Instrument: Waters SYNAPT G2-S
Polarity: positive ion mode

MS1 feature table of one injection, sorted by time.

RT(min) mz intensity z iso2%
12.75 451.155 8.7e2 - -
12.75 138.980 6.2e2 - -
12.75 861.716 5.8e2 - -
12.76 874.735 1.1e3 - -
12.76 150.078 8.8e2 - -
12.76 241.203 7.5e2 - -
12.76 223.167 6.4e2 - -
12.76 402.154 6.2e2 - -
12.78 373.120 2.9e3 - -
12.78 537.394 9.8e2 - -
12.78 553.368 7.7e2 - -
12.78 927.749 6.2e2 - -
12.81 109.515 7.4e2 - -
12.84 246.145 7.7e2 - -
12.84 183.160 7.2e2 - -
12.84 939.742 6.2e2 - -
12.84 311.256 6.2e2 - -
12.86 284.161 9.0e2 - -
12.86 234.135 7.9e2 - -
12.86 927.765 7.3e2 - -
12.86 399.358 5.7e2 - -
12.86 937.728 5.7e2 - -
12.86 249.148 5.6e2 - -
12.88 869.755 9.9e2 - -
12.88 901.763 9.1e2 - -
12.88 825.694 6.9e2 - -
12.88 479.187 6.2e2 - -
12.88 592.863 6.0e2 - -
12.88 123.965 5.3e2 - -
12.89 901.749 1.0e3 - -
12.89 876.797 9.6e2 - -
12.89 666.394 7.6e2 - -
12.91 433.331 2.8e3 1 -
12.91 349.182 6.8e2 - -
12.91 166.993 6.3e2 - -
12.93 887.713 7.6e2 - -
12.93 611.903 6.5e2 - -
12.95 245.114 1.4e3 - -
12.95 219.174 6.9e2 - -
12.95 227.175 5.6e2 - -
12.95 262.175 5.6e2 - -
12.97 154.097 1.8e3 - -
12.97 203.105 1.7e3 - -
12.97 195.160 1.1e3 - -
12.97 201.090 6.9e2 - -
12.97 787.620 6.7e2 - -
12.97 797.740 6.5e2 - -
12.99 218.139 2.3e3 - -
12.99 212.092 7.8e2 - -
12.99 374.124 6.9e2 - -
13.01 701.405 1.6e3 - -
13.01 685.433 1.1e3 - -
13.01 827.655 9.2e2 - -
13.01 230.247 9.1e2 - -
13.01 375.213 7.0e2 - -
13.02 222.135 8.4e2 - -
13.02 813.691 8.2e2 - -
13.02 861.714 6.2e2 - -
13.02 851.786 6.2e2 - -
13.04 663.452 2.2e3 1 -
13.04 119.061 7.8e2 - -
13.04 139.088 7.4e2 - -
13.04 582.397 7.1e2 - -
13.04 453.785 7.0e2 - -
13.06 189.113 2.8e3 - -
13.06 214.108 1.7e3 - -
13.06 1169.253 1.2e3 - -
13.06 233.077 1.1e3 - -
13.06 233.114 9.3e2 - -
13.06 607.388 8.5e2 - -
13.06 135.078 8.0e2 - -
13.06 249.156 6.6e2 - -
13.06 189.096 6.4e2 - -
13.07 173.081 2.4e3 - -
13.07 313.273 7.9e2 - -
13.07 172.093 7.4e2 - -
13.07 277.105 6.5e2 - -
13.10 139.123 1.1e3 - -
13.10 230.104 7.2e2 - -
13.10 297.156 7.1e2 - -
13.12 171.149 2.0e3 - -
13.12 166.117 1.0e3 - -
13.12 858.755 7.6e2 - -
13.12 866.726 7.6e2 - -
13.12 311.256 6.1e2 - -
13.14 830.727 1.6e3 - -
13.14 521.455 7.9e2 - -
13.14 825.694 6.9e2 - -
13.14 349.182 6.3e2 - -
13.15 182.190 2.3e3 - -
13.15 162.078 1.6e3 - -
13.15 917.699 6.5e2 - -
13.15 908.717 5.5e2 - -
13.15 338.341 5.4e2 - -
13.17 244.131 1.1e3 - -
13.17 191.110 9.5e2 - -
13.17 849.771 8.4e2 - -
13.17 827.650 8.2e2 - -
13.17 185.082 7.9e2 - -
13.17 273.166 6.9e2 - -
